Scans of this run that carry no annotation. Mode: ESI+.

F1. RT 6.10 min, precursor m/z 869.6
x=111.0 y=118; x=225.1 y=91; x=437.3 y=103; x=547.4 y=126; x=567.4 y=91; x=659.4 y=88; x=661.4 y=149; x=731.5 y=114; x=743.5 y=99; x=771.5 y=158; x=789.5 y=999; x=790.5 y=306; x=834.6 y=137; x=869.6 y=102

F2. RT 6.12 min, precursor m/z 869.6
x=193.2 y=109; x=335.2 y=108; x=447.3 y=113; x=547.4 y=198; x=548.4 y=92; x=565.4 y=120; x=566.4 y=105; x=661.4 y=152; x=743.5 y=160; x=771.5 y=107; x=789.5 y=999; x=790.5 y=312; x=790.5 y=253; x=834.6 y=142

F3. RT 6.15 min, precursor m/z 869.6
x=193.2 y=224; x=530.5 y=160; x=547.4 y=180; x=565.4 y=464; x=566.4 y=156; x=658.4 y=202; x=661.4 y=214; x=731.5 y=175; x=743.5 y=163; x=771.5 y=248; x=789.5 y=999; x=790.5 y=500; x=834.6 y=214; x=835.5 y=151

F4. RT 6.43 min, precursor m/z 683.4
x=71.1 y=81; x=119.1 y=88; x=159.0 y=86; x=167.0 y=91; x=209.3 y=86; x=335.9 y=97; x=374.3 y=91; x=461.0 y=90; x=487.4 y=82; x=496.9 y=107; x=597.4 y=84; x=679.9 y=86; x=681.4 y=111; x=683.4 y=999

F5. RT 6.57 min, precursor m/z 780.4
x=227.0 y=100; x=308.1 y=187; x=324.1 y=83; x=380.2 y=373; x=423.3 y=125; x=424.3 y=102; x=537.3 y=87; x=577.4 y=83; x=616.4 y=114; x=634.4 y=357; x=635.4 y=117; x=708.4 y=158; x=767.7 y=97; x=780.4 y=999

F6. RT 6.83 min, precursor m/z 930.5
x=101.9 y=100; x=149.0 y=113; x=172.4 y=100; x=235.0 y=139; x=317.1 y=135; x=433.1 y=168; x=643.3 y=999; x=644.3 y=135; x=645.3 y=777; x=646.3 y=230; x=714.3 y=152; x=827.4 y=101; x=829.4 y=117; x=830.4 y=111

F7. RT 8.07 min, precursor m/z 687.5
x=331.2 y=999; x=332.2 y=266; x=349.2 y=577; x=350.2 y=195; x=363.2 y=368; x=364.2 y=98; x=369.2 y=92; x=381.2 y=154; x=623.4 y=165; x=624.4 y=114; x=655.5 y=393; x=657.5 y=103; x=659.4 y=89; x=687.5 y=183

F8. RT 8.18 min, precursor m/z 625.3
x=223.1 y=174; x=451.2 y=338; x=452.2 y=323; x=466.2 y=193; x=491.2 y=230; x=493.3 y=295; x=503.2 y=268; x=509.2 y=176; x=521.3 y=166; x=538.3 y=421; x=539.3 y=280; x=565.2 y=359; x=566.2 y=312; x=625.3 y=999

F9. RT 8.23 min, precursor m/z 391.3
x=90.2 y=51; x=104.5 y=50; x=198.1 y=48; x=204.1 y=45; x=207.5 y=43; x=208.9 y=49; x=266.7 y=47; x=325.2 y=104; x=326.2 y=89; x=338.6 y=50; x=353.2 y=46; x=370.0 y=45; x=389.2 y=44; x=391.3 y=999

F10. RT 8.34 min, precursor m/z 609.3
x=475.2 y=102; x=477.2 y=106; x=485.2 y=116; x=486.2 y=177; x=521.3 y=106; x=531.2 y=274; x=532.2 y=110; x=550.3 y=189; x=552.3 y=122; x=559.2 y=118; x=560.2 y=102; x=578.3 y=102; x=591.3 y=324; x=609.3 y=999

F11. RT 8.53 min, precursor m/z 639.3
x=451.2 y=225; x=452.2 y=186; x=465.2 y=271; x=466.2 y=281; x=492.2 y=220; x=503.2 y=382; x=521.3 y=306; x=523.2 y=172; x=537.3 y=182; x=538.3 y=654; x=539.3 y=308; x=565.2 y=286; x=566.3 y=172; x=639.3 y=999

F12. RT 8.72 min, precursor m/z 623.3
x=477.2 y=145; x=503.2 y=108; x=515.2 y=135; x=521.2 y=113; x=531.2 y=299; x=532.2 y=143; x=549.2 y=113; x=550.3 y=188; x=551.3 y=237; x=552.3 y=90; x=559.2 y=265; x=560.2 y=177; x=605.3 y=95; x=623.3 y=999

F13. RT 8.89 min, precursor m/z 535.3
x=150.9 y=80; x=434.2 y=170; x=435.3 y=258; x=436.3 y=92; x=447.2 y=242; x=449.2 y=99; x=461.2 y=130; x=463.3 y=110; x=507.2 y=80; x=507.3 y=266; x=508.3 y=123; x=518.3 y=83; x=533.2 y=133; x=535.3 y=999

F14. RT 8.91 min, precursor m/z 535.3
x=405.2 y=75; x=433.2 y=74; x=434.2 y=90; x=434.2 y=74; x=435.3 y=90; x=436.3 y=102; x=447.2 y=124; x=448.3 y=81; x=461.2 y=145; x=506.2 y=83; x=507.3 y=124; x=508.3 y=80; x=533.3 y=137; x=535.3 y=999

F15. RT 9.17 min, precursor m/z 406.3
x=63.8 y=42; x=119.1 y=47; x=148.7 y=44; x=182.6 y=46; x=193.1 y=52; x=195.1 y=56; x=196.1 y=42; x=196.1 y=307; x=197.1 y=52; x=210.1 y=44; x=272.0 y=58; x=390.2 y=52; x=391.2 y=48; x=406.3 y=999

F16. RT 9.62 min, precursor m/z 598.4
x=159.0 y=99; x=163.0 y=68; x=227.0 y=97; x=230.1 y=73; x=362.9 y=91; x=381.3 y=68; x=385.3 y=63; x=427.3 y=65; x=557.7 y=64; x=595.9 y=105; x=596.4 y=63; x=598.1 y=79; x=598.4 y=999; x=598.5 y=75

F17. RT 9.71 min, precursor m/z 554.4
x=59.2 y=77; x=227.0 y=65; x=231.2 y=87; x=258.1 y=69; x=291.0 y=66; x=352.9 y=80; x=438.2 y=61; x=543.4 y=61; x=543.4 y=59; x=543.9 y=71; x=552.6 y=62; x=552.8 y=66; x=554.0 y=62; x=554.4 y=999

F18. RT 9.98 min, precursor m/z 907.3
x=70.9 y=94; x=97.0 y=92; x=153.1 y=92; x=227.0 y=164; x=249.2 y=92; x=282.8 y=97; x=283.2 y=107; x=330.8 y=105; x=465.2 y=178; x=569.2 y=97; x=631.3 y=107; x=681.4 y=105; x=683.4 y=92; x=907.3 y=999

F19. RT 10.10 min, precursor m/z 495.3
x=72.7 y=66; x=83.8 y=79; x=159.0 y=69; x=168.1 y=78; x=170.1 y=65; x=227.0 y=99; x=239.2 y=69; x=345.5 y=76; x=363.8 y=73; x=413.2 y=66; x=421.0 y=71; x=453.8 y=68; x=495.3 y=999; x=495.6 y=143

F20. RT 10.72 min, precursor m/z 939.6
x=80.3 y=130; x=159.0 y=208; x=226.9 y=125; x=226.9 y=399; x=228.0 y=142; x=271.0 y=150; x=362.9 y=170; x=466.9 y=127; x=474.2 y=132; x=531.9 y=130; x=634.9 y=241; x=806.2 y=137; x=866.5 y=122; x=939.6 y=999

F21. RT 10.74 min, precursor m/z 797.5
x=144.1 y=119; x=159.0 y=129; x=227.0 y=246; x=252.9 y=170; x=321.9 y=172; x=358.9 y=119; x=430.9 y=127; x=494.3 y=123; x=519.3 y=874; x=520.3 y=238; x=521.5 y=137; x=708.7 y=123; x=774.5 y=144; x=797.5 y=999

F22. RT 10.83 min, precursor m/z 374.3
x=111.1 y=82; x=112.0 y=76; x=227.0 y=101; x=258.6 y=97; x=277.2 y=107; x=303.1 y=82; x=318.5 y=72; x=320.3 y=72; x=336.0 y=92; x=341.1 y=78; x=354.3 y=109; x=355.3 y=84; x=374.3 y=999

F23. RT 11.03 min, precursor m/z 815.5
x=127.0 y=110; x=206.1 y=108; x=227.0 y=110; x=281.1 y=191; x=306.5 y=114; x=363.9 y=108; x=403.6 y=129; x=469.3 y=154; x=481.3 y=114; x=525.4 y=114; x=747.5 y=999; x=748.5 y=228; x=749.5 y=204; x=769.5 y=150

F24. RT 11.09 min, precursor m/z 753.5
x=159.0 y=42; x=227.0 y=105; x=229.0 y=54; x=239.2 y=89; x=313.3 y=71; x=314.3 y=47; x=430.9 y=45; x=469.3 y=114; x=497.3 y=460; x=498.3 y=90; x=499.3 y=73; x=525.3 y=66; x=749.5 y=43; x=753.6 y=999

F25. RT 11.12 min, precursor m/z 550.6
x=114.7 y=137; x=226.9 y=118; x=247.0 y=118; x=288.2 y=102; x=296.3 y=100; x=298.4 y=223; x=319.8 y=100; x=341.0 y=100; x=371.5 y=109; x=396.9 y=109; x=484.0 y=116; x=497.3 y=105; x=548.6 y=100; x=550.6 y=999

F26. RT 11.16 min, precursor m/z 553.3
x=122.1 y=65; x=157.1 y=57; x=227.0 y=60; x=338.2 y=67; x=339.1 y=67; x=441.2 y=226; x=495.4 y=59; x=497.3 y=999; x=498.0 y=66; x=498.2 y=59; x=498.3 y=346; x=550.6 y=335; x=551.5 y=57; x=551.6 y=171

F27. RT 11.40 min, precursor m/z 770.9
x=133.0 y=102; x=159.0 y=199; x=186.7 y=97; x=227.0 y=999; x=362.9 y=108; x=430.9 y=195; x=435.0 y=100; x=465.2 y=97; x=478.3 y=108; x=498.9 y=272; x=500.9 y=102; x=566.9 y=149; x=662.4 y=97; x=767.6 y=110

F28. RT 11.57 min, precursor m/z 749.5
x=159.0 y=142; x=226.9 y=323; x=354.6 y=137; x=407.0 y=117; x=469.3 y=302; x=470.3 y=120; x=521.3 y=257; x=693.3 y=101; x=696.3 y=119; x=709.4 y=237; x=710.4 y=266; x=712.4 y=108; x=746.8 y=117; x=749.5 y=999

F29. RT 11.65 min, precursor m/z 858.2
x=108.0 y=90; x=217.2 y=86; x=226.9 y=284; x=228.0 y=114; x=362.2 y=88; x=430.9 y=139; x=472.9 y=93; x=566.9 y=152; x=651.9 y=86; x=854.2 y=559; x=854.6 y=86; x=855.2 y=999; x=856.2 y=599; x=858.1 y=174

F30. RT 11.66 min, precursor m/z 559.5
x=75.4 y=97; x=148.9 y=99; x=159.0 y=95; x=168.1 y=99; x=227.0 y=97; x=300.8 y=91; x=301.1 y=104; x=312.3 y=117; x=352.9 y=115; x=399.1 y=108; x=493.5 y=108; x=556.3 y=108; x=559.4 y=197; x=559.5 y=999

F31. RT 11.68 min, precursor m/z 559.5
x=135.0 y=115; x=223.1 y=80; x=236.1 y=91; x=354.9 y=136; x=362.9 y=78; x=407.9 y=96; x=476.9 y=84; x=486.4 y=82; x=514.4 y=82; x=556.5 y=125; x=557.4 y=113; x=559.4 y=317; x=559.5 y=999; x=559.9 y=87

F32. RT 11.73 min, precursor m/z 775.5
x=99.2 y=97; x=107.0 y=101; x=159.0 y=111; x=227.0 y=146; x=228.0 y=120; x=245.2 y=97; x=371.2 y=140; x=497.3 y=685; x=498.3 y=231; x=519.3 y=336; x=523.3 y=162; x=772.5 y=113; x=773.5 y=115; x=775.5 y=999

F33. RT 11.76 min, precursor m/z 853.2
x=150.0 y=72; x=188.0 y=70; x=227.0 y=254; x=228.0 y=70; x=362.9 y=92; x=695.9 y=83; x=709.3 y=80; x=781.8 y=69; x=808.0 y=86; x=848.4 y=79; x=850.7 y=99; x=851.5 y=89; x=853.2 y=999; x=853.6 y=92

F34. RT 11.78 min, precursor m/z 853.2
x=147.7 y=99; x=159.0 y=154; x=227.0 y=268; x=242.9 y=99; x=243.9 y=137; x=252.2 y=84; x=294.9 y=104; x=514.9 y=87; x=584.3 y=84; x=651.9 y=159; x=851.6 y=184; x=851.6 y=147; x=853.2 y=999; x=853.6 y=215

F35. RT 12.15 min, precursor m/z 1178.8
x=91.0 y=121; x=107.4 y=119; x=159.0 y=283; x=227.0 y=999; x=243.9 y=134; x=362.9 y=219; x=363.9 y=128; x=379.9 y=126; x=430.9 y=718; x=431.9 y=198; x=498.9 y=185; x=566.9 y=173; x=639.8 y=130; x=1110.8 y=164

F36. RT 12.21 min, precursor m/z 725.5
x=159.0 y=57; x=371.2 y=55; x=413.1 y=44; x=454.9 y=45; x=469.3 y=47; x=497.3 y=54; x=657.4 y=43; x=685.4 y=999; x=686.4 y=486; x=687.4 y=125; x=688.4 y=50; x=723.6 y=171; x=725.5 y=306; x=725.6 y=59

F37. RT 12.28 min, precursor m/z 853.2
x=159.0 y=170; x=188.9 y=77; x=213.6 y=80; x=227.0 y=551; x=228.0 y=93; x=311.1 y=84; x=325.0 y=92; x=362.9 y=92; x=430.9 y=103; x=447.9 y=130; x=554.9 y=104; x=834.1 y=82; x=853.2 y=999; x=853.6 y=133

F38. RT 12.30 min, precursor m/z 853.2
x=86.4 y=71; x=123.4 y=73; x=145.0 y=66; x=159.0 y=132; x=167.0 y=71; x=177.0 y=77; x=227.0 y=561; x=230.6 y=69; x=243.9 y=126; x=362.9 y=92; x=439.1 y=78; x=498.9 y=66; x=851.6 y=73; x=853.2 y=999

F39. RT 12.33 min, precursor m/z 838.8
x=94.6 y=101; x=108.0 y=99; x=156.2 y=127; x=227.0 y=999; x=343.0 y=118; x=362.9 y=137; x=430.9 y=120; x=498.9 y=145; x=566.9 y=103; x=634.9 y=175; x=702.9 y=462; x=836.8 y=99; x=837.2 y=375; x=839.2 y=311

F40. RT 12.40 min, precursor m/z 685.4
x=119.0 y=30; x=139.6 y=31; x=170.0 y=35; x=227.0 y=87; x=298.9 y=29; x=307.2 y=29; x=327.0 y=35; x=430.9 y=27; x=439.3 y=30; x=451.7 y=31; x=525.8 y=29; x=619.2 y=31; x=619.5 y=31; x=685.4 y=999

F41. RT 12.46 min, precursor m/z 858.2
x=53.4 y=104; x=159.0 y=102; x=227.0 y=538; x=233.9 y=128; x=388.8 y=115; x=566.9 y=212; x=583.9 y=113; x=651.9 y=106; x=719.8 y=124; x=787.8 y=134; x=854.2 y=706; x=855.2 y=999; x=856.2 y=620; x=858.2 y=240

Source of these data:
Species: Cyanobacteria
Instrument: maXis
Study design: A collection of cyanobacterial samples (plate 31) analysed by LC-MS/MS on a maXis instrument for GNPS molecular networking. Runs are fractions or extracts of different cyanobacterial strains, with no designed comparison between conditions.
Method: maXis instrument
Title: Cyanobacterial collection Plate31
Repository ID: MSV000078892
